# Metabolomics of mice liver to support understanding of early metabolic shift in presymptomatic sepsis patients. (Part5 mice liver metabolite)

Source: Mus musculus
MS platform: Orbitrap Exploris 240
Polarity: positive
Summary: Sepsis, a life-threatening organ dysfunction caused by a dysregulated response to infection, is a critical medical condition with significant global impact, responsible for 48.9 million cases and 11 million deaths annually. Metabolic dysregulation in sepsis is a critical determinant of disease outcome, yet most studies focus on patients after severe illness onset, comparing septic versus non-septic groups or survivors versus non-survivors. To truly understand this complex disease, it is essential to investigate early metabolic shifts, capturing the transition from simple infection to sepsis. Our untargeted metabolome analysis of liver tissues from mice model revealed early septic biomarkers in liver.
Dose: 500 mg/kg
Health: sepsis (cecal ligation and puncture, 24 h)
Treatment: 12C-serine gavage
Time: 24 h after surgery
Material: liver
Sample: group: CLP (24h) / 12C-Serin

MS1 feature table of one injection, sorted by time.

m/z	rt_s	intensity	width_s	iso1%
297.242	482	2.9e5	5	-
279.232	482	2.6e5	3	-
377.301	482	2.2e5	18	-
84.081	482	1.4e5	45	-
333.300	482	1.3e5	7	-
255.195	482	1.2e5	6	-
238.142	482	2.4e5	3	-
287.233	482	1.9e5	3	-
213.185	482	1.8e5	19	-
130.963	482	1.2e5	49	-
121.101	482	1.2e5	5	-
173.117	482	1.2e5	13	-
310.310	482	1.1e5	11	-
198.185	483	3.5e5	3	-
165.091	483	1.2e5	10	-
210.185	484	2.5e5	5	-
341.305	484	2.0e5	16	-
227.201	484	6.7e5	4	-
319.175	484	3.7e5	3	-
453.167	484	2.8e5	3	-
217.106	484	1.7e5	22	-
117.091	484	1.4e5	11	-
119.086	485	6.6e5	3	-
437.193	485	6.4e5	3	-
184.170	485	3.8e5	4	-
281.138	485	3.3e5	3	-
173.154	485	3.3e5	4	-
251.173	485	2.4e5	3	-
115.112	485	2.3e5	4	-
219.138	486	6.0e5	4	-
254.211	486	4.4e5	3	-
271.188	486	3.0e5	5	-
272.222	486	2.5e5	3	-
382.301	486	2.0e5	13	-
225.185	486	1.6e5	42	-
214.253	487	4.7e5	3	-
217.122	487	2.0e5	6	-
115.038	487	1.2e5	10	-
331.217	488	3.1e5	3	-
283.188	488	3.1e5	4	-
251.163	488	1.5e5	10	-
115.075	488	1.3e5	9	-
175.148	488	1.3e5	7	-
322.952	488	8.3e4	3	-
706.329	488	5.4e5	3	-
253.180	488	4.5e5	6	-
143.070	488	4.3e5	3	-
430.347	488	3.3e5	3	-
111.044	488	2.9e5	3	-
226.216	488	1.8e5	3	-
141.091	488	1.2e5	42	-
176.972	488	1.2e5	10	-
88.112	488	1.1e5	13	-
215.093	488	1.1e5	5	-
280.162	488	9.9e4	14	-
135.117	489	3.6e5	4	-
177.127	489	3.3e5	5	-
153.127	489	3.2e5	3	-
200.237	489	2.7e5	3	-
219.174	489	2.7e5	8	-
253.141	489	2.7e5	4	-
149.132	489	2.3e5	4	-
299.162	489	1.4e5	3	-
153.091	489	1.4e5	24	-
197.190	489	1.2e5	8	-
151.112	489	1.1e5	13	-
167.143	489	1.0e5	8	-
125.096	489	1.0e5	6	-
139.112	489	9.1e4	9	-
310.235	489	6.7e5	4	-
135.080	489	4.8e5	3	-
294.206	489	3.8e5	3	-
149.060	489	2.9e5	3	-
149.096	489	2.1e5	5	-
239.201	489	2.1e5	5	-
221.190	489	1.5e5	5	-
272.258	489	1.3e5	5	-
247.227	489	1.2e5	8	-
295.226	489	1.1e5	9	-
113.096	489	1.1e5	26	-
97.101	489	9.3e4	13	-
139.075	489	9.1e4	5	-
179.143	489	7.8e4	5	-
182.009	490	1.9e5	3	-
90.091	490	1.3e5	56	-
551.340	490	1.1e5	3	-
368.425	490	9.6e4	8	-
387.193	491	2.8e5	3	-
300.202	491	8.8e4	9	-
291.253	492	1.0e5	34	-
137.096	492	8.6e4	5	-
311.128	493	5.3e5	3	-
223.075	493	3.0e5	4	-
451.353	493	2.9e5	3	-
252.172	493	2.1e5	3	-
363.100	493	2.1e5	4	-
127.956	493	1.1e5	13	-
177.993	493	9.8e4	5	-
427.267	493	8.1e4	6	-
230.248	493	4.7e5	4	-
356.186	493	2.8e5	5	-
344.243	493	2.8e5	3	-
327.216	493	2.1e5	3	-
358.222	493	2.0e5	3	-
131.961	493	1.1e5	16	-
217.162	494	2.0e5	8	-
699.268	494	1.1e5	5	-
200.128	494	8.8e4	6	-
251.128	495	4.8e5	3	-
163.039	495	4.5e5	5	-
129.127	495	3.2e5	3	-
217.143	495	2.1e5	5	-
413.266	495	1.3e5	5	-
165.091	495	1.2e5	10	-
128.107	495	1.1e5	40	-
197.117	495	9.8e4	7	-
263.082	495	4.6e5	4	-
298.877	495	1.3e5	48	-
168.919	495	1.1e5	8	-
115.039	495	9.8e4	6	-
267.268	495	8.3e4	10	-
558.351	496	4.9e5	3	-
99.008	496	3.3e5	3	-
343.209	496	2.7e5	3	-
342.170	496	2.4e5	3	-
173.078	496	2.0e5	46	-
120.102	496	1.0e5	10	-
190.077	496	9.6e4	36	-
430.888	497	5.7e5	3	-
337.075	497	5.5e5	3	-
432.885	497	5.2e5	3	-
224.062	497	5.0e5	3	-
332.120	497	4.8e5	3	-
832.505	497	4.6e5	3	-
299.062	497	4.4e5	3	-
298.082	497	3.9e5	3	-
225.060	497	3.6e5	3	-
452.870	497	2.9e5	3	-
428.891	497	2.5e5	3	-
454.867	497	2.0e5	3	-
278.888	497	1.4e5	61	-
123.092	497	1.3e5	70	-
288.253	497	6.3e5	3	-
700.427	497	5.6e5	3	-
788.478	497	5.4e5	3	-
744.454	497	5.2e5	3	-
656.401	497	4.6e5	3	-
425.270	497	4.0e5	3	-
243.195	497	2.4e5	7	-
290.209	497	2.2e5	5	-
285.242	497	1.3e5	24	-
263.889	497	1.1e5	34	-
115.038	497	8.7e4	3	-
612.374	498	3.6e5	3	-
439.353	498	2.0e5	3	-
476.307	498	1.0e5	10	-
158.096	498	9.3e4	5	-
325.201	499	5.4e5	4	-
733.453	499	1.7e5	7	66
689.427	499	4.5e5	4	74
185.154	499	4.4e5	3	-
167.143	499	2.9e5	5	-
711.440	499	2.6e5	4	-
267.157	499	2.2e5	4	-
149.132	499	1.7e5	5	-
567.364	499	1.4e5	3	-
279.195	500	2.6e5	3	-
107.085	500	1.7e5	35	-
115.075	500	1.0e5	29	-
332.251	500	9.4e4	12	-
135.117	501	4.6e5	4	-
337.271	501	3.7e5	12	-
153.127	501	3.1e5	4	-
237.185	501	2.5e5	12	-
121.101	501	1.7e5	10	-
265.156	501	1.6e5	6	-
244.227	501	1.6e5	7	-
151.148	501	1.3e5	4	-
288.922	501	1.2e5	51	-
315.290	501	1.1e5	9	-
654.259	501	1.0e5	34	-
310.201	501	6.5e5	3	-
964.585	501	3.5e5	3	-
315.157	501	2.8e5	3	-
97.065	501	1.4e5	39	-
313.237	501	1.1e5	6	-
228.232	501	1.1e5	36	-
225.132	501	1.1e5	38	-
372.892	501	9.3e4	30	-
920.557	502	6.4e5	3	39
682.290	502	5.7e5	59	-
221.117	502	4.6e5	4	-
272.258	502	4.5e5	3	-
277.180	502	2.8e5	5	-
460.781	502	2.5e5	9	-
416.756	502	2.3e5	3	-
307.248	502	2.3e5	5	-
267.925	502	1.6e5	58	-
183.174	502	1.3e5	11	-
726.021	502	1.2e5	4	-
215.093	502	1.1e5	32	-
151.112	502	9.9e4	24	-
282.883	502	9.6e4	5	-
520.333	502	8.5e4	11	-
275.258	502	8.4e4	28	-
211.169	503	4.8e5	8	-
119.034	503	4.2e5	3	-
101.023	503	4.2e5	3	-
269.173	503	3.4e5	3	-
392.243	503	2.3e5	3	-
115.039	503	2.2e5	3	-
253.141	503	2.2e5	3	-
157.086	503	2.1e5	3	-
83.060	503	1.5e5	51	-
295.226	503	1.3e5	24	-
436.269	503	4.1e5	3	-
158.096	503	9.7e4	9	-
480.296	504	5.9e5	3	-
367.257	505	4.1e5	3	-
698.264	505	2.6e5	57	-
725.521	505	1.3e5	9	-
102.128	505	1.0e5	44	-
248.900	505	9.9e4	23	-
216.196	505	1.7e5	3	-
415.211	505	1.1e5	17	-
297.204	506	6.0e5	71	-
330.227	506	3.4e5	3	-
86.060	506	2.6e5	5	-
296.222	506	2.4e5	3	-
165.091	506	2.3e5	5	-
281.117	506	1.6e5	3	-
163.112	506	8.5e4	3	-
114.066	506	7.6e4	7	-
183.102	507	5.1e5	4	-
205.159	507	4.5e5	3	-
256.191	507	4.3e5	3	-
368.301	507	4.3e5	3	-
265.180	507	2.4e5	5	-
135.080	507	2.4e5	4	-
121.065	507	1.6e5	3	-
211.206	507	1.0e5	10	-
213.160	507	7.1e4	9	-
198.185	507	3.0e5	4	-
315.157	507	1.5e5	3	-
97.101	507	8.3e4	11	-
301.249	508	6.2e5	3	-
427.267	508	8.5e4	21	-
287.269	508	8.0e4	7	-
197.081	509	2.3e5	3	-
165.055	509	3.6e5	3	-
253.143	509	3.5e5	4	-
200.173	509	1.2e5	33	-
255.158	509	8.1e4	22	-
364.834	509	8.0e4	7	-
240.232	510	3.2e5	4	-
293.174	510	1.7e5	5	-
186.185	511	3.3e5	4	-
279.195	511	1.2e5	5	-
368.425	511	8.9e4	22	-
565.354	511	7.7e4	9	-
123.055	511	7.7e4	17	-
238.144	511	6.4e5	3	-
263.222	511	4.8e5	4	-
294.206	511	3.9e5	3	-
315.135	511	3.6e5	3	-
70.065	511	7.5e4	7	-
111.080	511	6.6e4	7	-
320.243	512	3.8e5	7	-
367.245	512	1.8e5	4	-
303.217	512	1.0e5	3	-
215.164	512	9.4e4	5	-
103.075	512	8.5e4	8	-
230.211	513	3.9e5	4	-
327.253	513	1.4e5	4	-
282.883	513	8.7e4	17	-
309.242	513	7.6e4	6	-
253.214	513	2.5e5	9	-
594.396	513	1.8e5	3	-
193.143	513	7.5e4	8	-
382.295	514	1.5e5	3	-
281.173	514	9.3e4	6	-
179.107	514	9.3e4	21	-
293.210	514	7.5e4	4	-
230.183	514	6.5e4	7	-
559.342	514	1.3e5	3	-
603.369	514	1.2e5	4	-
163.148	514	7.2e4	5	-
656.401	514	7.0e4	5	-
316.321	515	1.1e5	8	-
98.079	515	8.0e4	5	-
109.065	515	6.2e4	5	-
211.133	516	1.1e5	23	-
515.317	516	9.9e4	3	-
158.096	516	9.1e4	12	-
241.216	517	1.9e5	36	-
548.504	517	9.2e4	14	-
543.340	517	8.4e4	12	-
495.224	517	7.3e4	5	-
507.793	517	7.2e4	4	-
703.508	517	1.3e5	20	93
99.044	517	7.9e4	19	-
213.185	518	1.5e5	18	-
279.195	518	1.3e5	4	-
285.298	518	7.5e4	5	-
144.065	519	8.4e4	16	-
200.128	519	7.5e4	9	-
72.044	519	7.4e4	17	-
364.834	519	7.0e4	7	-
247.167	519	2.0e5	4	-
337.246	519	1.6e5	6	-
255.123	519	1.4e5	3	-
111.080	519	9.2e4	5	-
137.096	519	9.1e4	13	-
280.162	519	8.6e4	22	-
189.112	520	6.4e5	3	-
129.055	520	6.1e5	3	-
87.044	520	5.6e5	4	-
101.060	520	3.5e5	5	-
316.321	520	2.8e5	3	-
222.113	520	1.8e5	51	-
233.190	520	1.0e5	6	-
281.138	520	8.3e4	4	-
387.215	520	7.7e4	8	-
403.233	520	7.3e4	10	-
287.269	520	7.0e4	8	-
437.194	520	1.2e5	3	-
87.085	520	1.0e5	9	-
158.154	520	8.8e4	22	-
199.126	520	8.5e4	22	-
699.267	520	8.0e4	12	-
297.243	521	5.0e5	3	-
332.280	521	4.9e5	3	-
279.232	521	4.4e5	4	-
315.253	521	3.7e5	3	-
217.068	521	1.2e5	42	-
187.133	521	8.7e4	7	-
382.295	522	5.0e5	3	-
337.235	522	4.2e5	3	-
425.774	522	8.3e4	7	-
181.159	522	1.8e5	5	-
163.148	522	1.3e5	4	-
507.794	522	1.1e5	7	-
444.808	522	1.0e5	38	-
298.207	522	1.0e5	19	-
213.160	522	6.3e4	9	-
144.065	523	8.3e4	4	-
332.860	524	8.6e4	13	-
253.143	524	8.5e4	6	-
219.174	524	3.8e5	6	-
186.185	524	2.5e5	4	-
288.253	524	1.9e5	4	-
99.080	524	7.2e4	3	-
337.272	524	6.6e4	11	-
163.075	525	2.8e5	5	-
366.865	525	1.2e5	24	-
146.081	525	1.1e5	29	-
212.201	526	5.2e5	4	-
279.204	526	3.3e5	3	-
98.984	526	3.1e5	3	-
211.109	526	2.9e5	6	-
177.127	526	2.8e5	7	-
193.122	526	1.5e5	7	-
343.154	526	1.2e5	3	-
269.211	527	2.0e5	6	-
499.314	527	1.4e5	18	-
225.148	527	1.1e5	25	-
758.569	528	5.0e5	16	-
474.354	528	4.4e5	4	40
603.213	528	3.2e5	3	-
681.997	528	2.4e5	7	-
635.151	528	2.3e5	5	-
678.338	528	2.2e5	7	-
176.972	528	1.8e5	16	-
388.254	528	1.4e5	72	-
397.343	528	1.4e5	7	-
177.993	528	1.2e5	45	-
93.628	528	6.5e5	3	-
868.656	528	5.9e5	3	59
94.180	528	5.6e5	3	-
93.853	528	5.5e5	3	-
91.849	528	4.9e5	3	-
513.244	528	4.7e5	3	-
503.290	528	4.5e5	5	-
613.169	528	3.9e5	4	-
657.427	528	3.8e5	3	-
394.303	528	3.6e5	3	-
782.570	528	2.9e5	4	-
856.676	528	2.3e5	3	-
839.642	528	2.1e5	4	-
498.258	528	1.8e5	3	-
185.153	528	1.5e5	4	-
413.321	529	6.0e5	3	-
412.335	529	5.3e5	3	-
581.232	529	5.3e5	3	-
457.358	529	5.2e5	3	-
497.272	529	2.9e5	4	-
271.238	529	2.9e5	4	-
499.264	529	2.6e5	3	-
133.086	529	1.7e5	80	-
333.300	529	1.7e5	69	-
